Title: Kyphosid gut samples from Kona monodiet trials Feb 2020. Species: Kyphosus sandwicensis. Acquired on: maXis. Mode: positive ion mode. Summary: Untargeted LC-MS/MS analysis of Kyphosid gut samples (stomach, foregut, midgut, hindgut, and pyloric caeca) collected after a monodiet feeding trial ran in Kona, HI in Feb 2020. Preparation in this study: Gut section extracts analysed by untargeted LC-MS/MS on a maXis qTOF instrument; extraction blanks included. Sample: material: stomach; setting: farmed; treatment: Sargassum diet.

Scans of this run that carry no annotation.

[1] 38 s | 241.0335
101.0082	100
113.0075	33
119.0188	85
131.0184	35
139.0250	60
143.0188	69
145.0341	25
157.0350	88
161.0299	31
175.0467	40
205.0570	45
218.9855	26
223.0656	42
241.0332	24

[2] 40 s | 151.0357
82.0128	32
86.9920	100
87.9923	11
96.9876	25
100.0238	37
105.0031	81
110.0083	64
111.0092	19
118.0345	17
123.0137	26
128.0196	82
129.0208	23
135.0302	18
146.0303	22

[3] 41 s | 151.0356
82.0136	37
86.9924	100
87.9934	15
96.9873	11
100.0240	29
105.0029	93
106.0067	9
110.0088	55
111.0090	12
123.0142	30
128.0195	90
129.0213	13
133.0508	10
146.0302	27

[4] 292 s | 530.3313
100.1108	4
120.0260	3
137.0605	4
162.1141	4
236.1506	14
277.1794	5
512.3246	26
513.3295	8
514.3271	4
530.3323	100

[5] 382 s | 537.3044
185.0434	5
535.2890	14
537.3044	100

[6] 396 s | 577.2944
121.1058	4
351.2523	29
352.2507	8
401.2696	9
443.2834	4
575.2813	4
577.2989	100

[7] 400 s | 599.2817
160.9831	11
165.0913	12
200.9538	4
203.1489	5
221.0053	4
221.1541	27
222.1602	4
295.0419	4
349.2110	17
459.3113	7
539.2593	4
581.2673	10
582.2793	6
599.2810	100

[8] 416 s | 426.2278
164.9234	5
190.0507	8
191.1782	6
206.0449	10
216.0299	5
234.0412	56
235.0420	12
380.2233	7
398.2344	26
399.2278	7
408.2142	4
424.2126	5
426.2274	100

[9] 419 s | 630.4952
446.3477	4
600.4488	4
628.4507	4
630.4951	100

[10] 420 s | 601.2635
198.9646	1
200.9513	1
228.9766	1
270.9868	6
288.9987	4
291.0074	1
339.2862	1
345.0239	6
346.0264	1
541.3305	1
542.3370	1
598.4287	3
599.4313	1
601.2626	100

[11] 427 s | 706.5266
184.0739	11
402.2781	3
504.3694	4
522.3846	2
644.0071	4
703.3635	2
704.4702	3
706.5256	100

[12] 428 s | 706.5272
184.0740	8
402.2965	2
420.2963	1
504.3637	1
523.3784	2
644.0064	2
703.3695	2
703.4164	1
704.3674	2
704.4775	2
706.5253	100

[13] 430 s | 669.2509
137.0618	4
200.9522	7
601.2637	100
602.2684	34
603.2664	11
666.4156	19
666.9156	6
667.4107	6

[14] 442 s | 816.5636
100.1128	1
184.0734	5
185.0781	1
200.1247	1
504.3752	1
512.3183	1
522.3769	1
530.3348	1
798.5469	7
799.5574	2
800.5582	1
816.5629	100

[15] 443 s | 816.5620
137.0626	1
184.0728	5
200.9525	1
216.9227	1
226.9499	1
336.9288	1
504.3713	1
512.3221	1
522.3844	1
530.3315	1
798.5510	6
799.5559	2
800.5599	1
816.5626	100

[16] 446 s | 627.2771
139.0792	3
216.9273	3
270.9820	4
345.0243	3
624.0318	15
627.2784	100

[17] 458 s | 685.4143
371.1678	6
429.1752	21
430.1785	4
497.3079	13
682.4912	10
683.4954	4
685.4141	100

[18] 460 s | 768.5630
144.1003	1
226.9509	1
277.1839	1
456.3687	1
457.3734	1
474.3911	1
475.3881	1
512.3272	1
707.4106	1
750.5491	6
751.5502	2
752.5655	1
768.5605	100

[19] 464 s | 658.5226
100.1101	8
183.1181	6
418.2804	5
456.3716	5
474.3824	6
567.3198	5
569.3154	6
656.5089	100
658.5292	90

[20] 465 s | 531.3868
200.9539	11
531.3873	100

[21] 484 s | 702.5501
184.0745	14
226.9509	6
670.5244	100
671.5280	45
672.5381	8
702.5513	4

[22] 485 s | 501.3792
123.1182	9
184.8899	5
226.9537	8
430.3690	15
501.3765	100

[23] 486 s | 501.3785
90.9745	4
123.1169	10
158.9656	5
430.3750	10
501.3763	100

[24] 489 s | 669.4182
243.0832	4
413.1788	9
414.1817	6
622.0353	4
669.4161	100

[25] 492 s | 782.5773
184.0739	3
277.1835	2
750.5446	6
751.5575	5
779.5197	3
782.5778	100

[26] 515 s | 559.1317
184.8891	9
346.7919	4
559.1328	100

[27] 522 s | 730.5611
184.0739	6
502.3560	2
507.3677	9
520.3590	2
633.2034	2
730.5623	100

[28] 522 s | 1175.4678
587.2288	68
588.2339	26
589.2445	100
590.2484	36
591.2507	7

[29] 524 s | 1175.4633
587.2292	100
588.2324	37
589.2454	89
590.2479	32
591.2515	7

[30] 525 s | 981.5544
347.0998	1
365.1080	1
517.2695	1
679.3313	6
680.3333	2
681.3389	1
705.3484	3
706.3476	1
819.5024	1
981.5548	100
